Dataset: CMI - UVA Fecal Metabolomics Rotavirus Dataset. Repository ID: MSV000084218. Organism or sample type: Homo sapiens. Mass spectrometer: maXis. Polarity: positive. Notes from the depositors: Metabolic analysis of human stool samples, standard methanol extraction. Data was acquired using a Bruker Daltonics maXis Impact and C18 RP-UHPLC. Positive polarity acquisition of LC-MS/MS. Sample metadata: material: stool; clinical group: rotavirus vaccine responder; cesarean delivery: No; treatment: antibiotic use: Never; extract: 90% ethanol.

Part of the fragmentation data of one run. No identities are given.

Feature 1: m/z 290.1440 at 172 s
290.1466 100, 174.0758 42, 244.1356 40, 118.0898 33, 130.0867 30, 121.1028 29, 95.0854 29, 254.1853 27
161.0688 26, 98.0950 25, 272.1301 23, 152.0692 21, 244.1876 21, 98.0604 19, 84.0799 19, 147.1184 19
102.0368 18, 202.1135 17, 136.0611 16, 225.1538 16, 227.1103 16, 137.0967 16, 189.0761 16, 236.1409 15
281.6931 14, 175.0834 13, 195.0175 13, 273.1301 13, 83.0858 12, 114.0289 12, 82.0695 12, 108.0885 12
109.0282 12, 141.0167 12, 160.0984 12, 119.0839 12

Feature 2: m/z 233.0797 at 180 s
233.0833 100, 151.0791 22, 121.0651 20, 159.0587 19, 123.0824 18, 215.1365 16, 180.1142 14, 216.1752 13
179.1168 12, 97.0526 12, 118.0868 12, 197.1112 12, 201.0370 11, 152.1396 11, 159.9690 11, 173.1002 11
90.0509 10, 177.0286 10, 91.0534 10, 98.0946 10, 152.0596 10, 172.0818 10, 111.0378 9, 130.0691 9
155.1050 9, 186.1463 9, 109.1023 9, 125.0958 9, 158.0583 9, 154.0943 9, 188.1092 9, 193.9580 9
150.0484 8, 102.0159 8, 115.0769 8, 151.1607 8

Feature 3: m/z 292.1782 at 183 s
292.1786 100, 136.0629 89, 137.0661 10, 135.0790 8, 119.0356 8, 181.0509 7, 97.0644 6, 187.1088 6
151.0750 6, 101.0562 6, 185.0528 5, 113.0440 5, 163.0659 5, 274.1874 5, 175.0651 5, 276.1969 5
121.0295 4, 255.1739 4, 108.0201 4, 93.0686 4, 132.0855 4, 141.0537 4, 167.0173 4, 175.1187 4
245.0911 4, 256.1010 4, 151.0516 4, 160.1110 4, 185.0831 4, 195.9259 4, 127.0381 4, 248.1044 4
273.1991 4, 109.0636 4, 163.1145 4, 81.0613 4

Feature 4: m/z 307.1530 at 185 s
307.1540 100, 169.0403 18, 105.0347 15, 149.0979 14, 121.0632 12, 235.1354 12, 249.1117 11, 291.1617 9
121.1010 9, 127.0785 9, 227.1186 9, 305.1347 9, 249.1622 8, 286.1227 8, 163.0984 8, 138.0954 7
139.1187 7, 209.1428 7, 208.1787 7, 187.0538 6, 180.1137 6, 206.1098 6, 289.1593 6, 86.0951 6
95.0476 6, 109.0980 6, 123.1221 6, 131.0860 6, 139.0114 6, 211.1372 6, 288.2003 6, 123.0827 6
130.0464 6, 292.2094 6, 305.1016 6, 156.0422 6

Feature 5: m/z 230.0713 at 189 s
105.0330 100, 150.0637 62, 149.0599 58, 106.0369 29, 179.0016 21, 163.0295 16, 197.0146 15, 211.0772 12
215.0228 10, 95.0859 7, 77.0368 6, 220.0880 6, 96.0504 6, 175.1487 6, 116.1072 5, 209.0479 5
152.0390 5, 211.1125 5, 105.0082 5, 182.1243 5, 200.1539 5, 100.9908 4, 206.0581 4, 203.0599 4
83.0864 4, 91.0535 4, 225.0710 4, 76.0375 4, 207.9703 4

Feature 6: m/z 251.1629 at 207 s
251.1638 100, 238.0965 16, 230.1099 12, 114.0618 12, 233.1530 11, 96.0925 11, 133.1009 10, 137.0469 10
125.0971 10, 246.9149 10, 153.0746 10, 171.0902 10, 232.1059 9, 153.0884 9, 94.0694 8, 143.9647 8
98.9900 8, 133.0198 8, 143.0842 8, 150.1297 8, 193.0848 8, 233.0710 8, 91.0548 8, 135.1011 8
224.1639 8, 107.0855 7, 139.0449 7, 108.0784 7, 177.0913 7, 179.0759 7, 210.2020 7, 153.0363 7
159.0782 7, 216.1065 7, 247.0814 7, 104.9339 6

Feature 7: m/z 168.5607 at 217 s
105.0342 100, 77.0387 36, 166.0592 36, 160.9993 25, 131.0013 24, 105.0601 23, 105.9741 20, 97.9947 19
112.9933 16, 151.0018 16, 167.0284 15, 130.9806 14, 99.0805 14, 100.9873 14, 95.0488 13, 146.9981 12
99.0373 10, 115.0041 9, 115.0481 7, 157.0500 5

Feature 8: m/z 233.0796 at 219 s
233.0829 100, 84.9604 12, 99.0469 12, 117.0556 11, 163.0307 11, 115.0629 11, 151.1506 11, 167.0356 10
188.9635 10, 197.0259 10, 99.0827 10, 145.0137 10, 177.0392 10, 188.1420 9, 97.0643 8, 170.9787 8
197.1604 8, 135.1141 8, 169.1577 8, 93.0699 7, 133.0273 7, 167.9634 7, 133.1030 6, 187.0291 6
217.1535 6, 170.1605 5

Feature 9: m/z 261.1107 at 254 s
261.1135 100, 243.2107 11, 94.0782 9, 216.1093 8, 95.0744 8, 240.1443 7, 177.9809 6, 112.0770 6
139.9506 6, 231.1279 6, 163.1085 6, 212.0922 5, 245.1918 5, 246.9717 5, 93.0679 5, 212.9695 5
173.1307 5, 133.1049 5, 151.1123 5, 131.0034 5, 177.0064 5, 233.1476 5, 97.1077 4, 135.0300 4
173.0787 4, 181.0884 4, 155.1088 4, 191.1801 4, 255.1311 3, 249.8797 3, 204.9529 3

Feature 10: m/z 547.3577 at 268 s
547.3541 100, 545.3377 54, 337.1017 43, 147.0871 25, 428.0518 22, 481.0121 21, 253.1772 21, 507.4971 21
233.1557 19, 351.2031 19, 528.3170 18, 286.1082 18, 375.2520 17, 387.1846 17, 459.2787 17, 545.2994 17
544.8788 16, 529.3654 16, 132.1050 16, 306.1732 16, 472.4977 15, 81.0384 15, 188.0966 15, 498.4828 15
258.1100 15, 544.3002 15, 358.1909 14, 544.3850 14, 107.0900 14, 451.5087 14, 246.8750 14, 303.1159 14
515.3050 14, 91.0530 13, 215.1125 13, 260.8572 13

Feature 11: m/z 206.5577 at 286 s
105.0334 100, 197.0122 16, 160.9924 14, 179.0070 11, 77.0400 6, 106.0386 6, 95.0499 5, 110.9535 4

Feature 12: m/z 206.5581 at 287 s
105.0334 100, 179.0025 33, 197.0122 28, 160.9948 17, 106.0365 15, 117.0014 13, 198.0138 11, 152.9665 11
181.9699 10, 150.9802 9, 204.0546 8, 163.9556 8, 197.0479 7, 168.9988 7, 84.9607 6, 149.9935 6
75.0164 6, 110.9539 6, 77.0372 6, 187.1118 6, 95.0494 5, 180.0047 5, 164.9596 4, 93.0000 4

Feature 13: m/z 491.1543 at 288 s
334.0965 100, 105.0336 34, 149.0602 26, 184.0726 13, 179.0085 8, 104.1068 8, 197.0101 8, 215.0242 6
160.9897 5, 106.0400 5, 249.0401 4

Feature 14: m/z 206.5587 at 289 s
105.0327 100, 197.0153 60, 84.9606 24, 187.1185 19, 160.9899 17, 179.0060 16, 118.0040 15, 152.0682 15
182.9837 13, 81.0725 12, 183.0220 12, 151.0214 12, 106.0325 12, 142.9467 12, 95.0504 11, 100.9719 11
150.9810 11, 196.1197 11, 136.0938 10, 143.9973 10, 181.1335 10, 112.0771 10, 133.0492 10, 198.0293 10
112.9917 8, 164.0561 8, 165.0690 8

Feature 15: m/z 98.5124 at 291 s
87.0047 100, 96.0093 77, 86.0069 24, 79.0162 21, 95.0102 19, 78.0001 18, 84.9464 18, 97.0088 14
88.0214 12

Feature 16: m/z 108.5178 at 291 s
87.0042 100, 82.9946 16, 98.0084 13, 96.0061 7

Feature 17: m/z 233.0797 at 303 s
233.0762 100, 106.0795 13, 138.1285 13, 137.0974 12, 86.9765 10, 99.0436 10, 106.0323 10, 123.0847 10
148.9920 9, 113.0777 9, 151.9426 9, 145.0817 9, 211.1281 9, 138.9680 9, 197.1498 8, 157.0071 8
191.1790 8, 91.0590 7, 204.9828 6, 162.0454 6, 231.2701 6, 216.0065 5

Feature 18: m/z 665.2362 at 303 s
351.1217 100, 337.1060 59, 352.1246 16, 338.1089 12, 353.1232 6, 124.0827 5, 350.9792 5, 195.1025 5
391.1622 5, 197.1191 4, 222.1522 4

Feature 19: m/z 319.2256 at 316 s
319.2249 100, 301.2198 22, 97.9382 15, 151.0502 13, 317.2108 12, 225.0163 11, 128.0735 10, 99.0822 10
110.9760 10, 253.1929 9, 136.1257 9, 239.1861 8, 283.1578 8, 149.0564 8, 97.0411 8, 105.0328 8
105.0718 8, 106.0881 8, 213.1660 8, 277.9718 7, 286.8041 7, 270.1422 7, 83.0099 7, 133.1013 7
239.0836 7, 242.2243 7, 267.0515 7, 95.0848 7, 218.0100 6, 99.0630 6, 281.0246 6, 153.9573 6
311.1858 6, 184.0718 5, 175.0657 5, 302.0791 3

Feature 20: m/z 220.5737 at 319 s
105.0339 100, 215.0254 23, 160.9914 19, 197.0124 18, 77.0366 13, 210.1225 8, 106.0341 7, 82.9596 6
158.9767 6, 98.9710 6, 197.0614 6, 81.0347 6, 135.1044 6, 118.0049 5, 132.9711 5, 90.9469 5
121.1049 5, 209.0387 5, 133.0186 5, 95.0381 5, 165.0892 5, 134.9862 5, 157.0192 5, 153.9971 4
168.9976 4, 90.0934 4, 112.9676 4, 129.0522 4, 170.9941 4

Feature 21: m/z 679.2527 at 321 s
337.1057 100, 365.1378 56, 338.1105 22, 366.1390 17, 169.1264 5, 105.0325 5, 335.2157 5, 485.3445 5
500.7930 4, 676.4262 4, 357.1523 4

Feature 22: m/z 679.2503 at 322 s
337.1086 100, 365.1406 74, 338.1127 31, 99.0472 14, 146.1053 12, 95.0489 11, 676.3989 10, 177.1103 10
140.0741 10, 676.9037 10, 459.6515 9, 335.1268 9, 346.2103 9, 425.8164 9, 660.9576 9, 113.0514 9
325.0327 9, 352.1682 9, 399.0772 9, 256.1177 8, 677.4441 8, 405.1696 8, 105.0482 8, 134.1033 8
178.1131 8, 424.1040 8, 337.0612 7, 415.2417 7, 560.1859 7, 119.0518 7, 257.1473 7, 615.2551 7
86.1047 7, 188.1221 7, 236.0903 7, 307.2000 7

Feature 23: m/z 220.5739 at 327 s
105.0342 100, 160.9907 19, 179.0020 17, 215.0250 15, 161.0957 12, 197.0168 11, 106.0376 9, 77.0385 8
117.0003 7, 95.0483 7, 81.0338 6, 209.0650 4

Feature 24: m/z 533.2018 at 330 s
362.1288 100, 105.0337 46, 163.0760 31, 301.1098 17, 503.1388 13, 363.1314 9, 197.0119 9, 179.0022 9
160.9918 8, 399.1120 6, 504.1387 6, 215.0264 5, 106.0372 5

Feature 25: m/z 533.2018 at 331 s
362.1291 100, 105.0335 47, 163.0764 33, 301.1110 20, 197.0134 12, 503.1406 11, 179.0037 9, 363.1351 7
215.0229 6, 160.9915 6

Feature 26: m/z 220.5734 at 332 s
105.0332 100, 179.0020 22, 160.9912 22, 197.0156 22, 77.0370 15, 215.0250 13, 106.0375 13, 209.0682 11
163.0773 9, 150.9871 5, 184.0027 4, 81.0323 4, 95.0447 4, 158.0156 4

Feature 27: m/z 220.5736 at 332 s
105.0345 100, 215.0193 45, 179.0034 39, 106.0364 28, 160.9922 27, 197.0126 24, 77.0377 18, 209.0658 12
95.0467 10, 218.0705 10, 184.0026 9, 194.0283 9, 198.0140 8, 163.0778 7, 104.9619 6, 149.9850 6
163.0527 6, 216.0361 6, 143.9860 5, 117.0008 5, 119.0471 5, 168.0083 5, 146.9727 5, 170.9943 5
181.0017 5, 131.9853 4, 161.9951 4, 209.0340 4, 212.9994 4, 107.0353 4, 136.9678 4, 142.9812 4

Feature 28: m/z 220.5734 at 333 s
105.0339 100, 215.0246 18, 163.0758 10, 179.0010 10, 197.0154 7, 209.0664 7, 106.0370 7, 77.0397 7
160.9933 4

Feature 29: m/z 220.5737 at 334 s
105.0336 100, 163.0745 14, 179.0019 11, 215.0236 10, 197.0119 7, 95.0484 7, 106.0336 7, 209.0654 7
77.0366 6, 163.1080 5

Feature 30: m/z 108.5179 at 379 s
87.0047 100, 77.9983 29, 96.0088 23, 88.0056 14, 99.0111 14, 106.0155 13, 76.9309 11
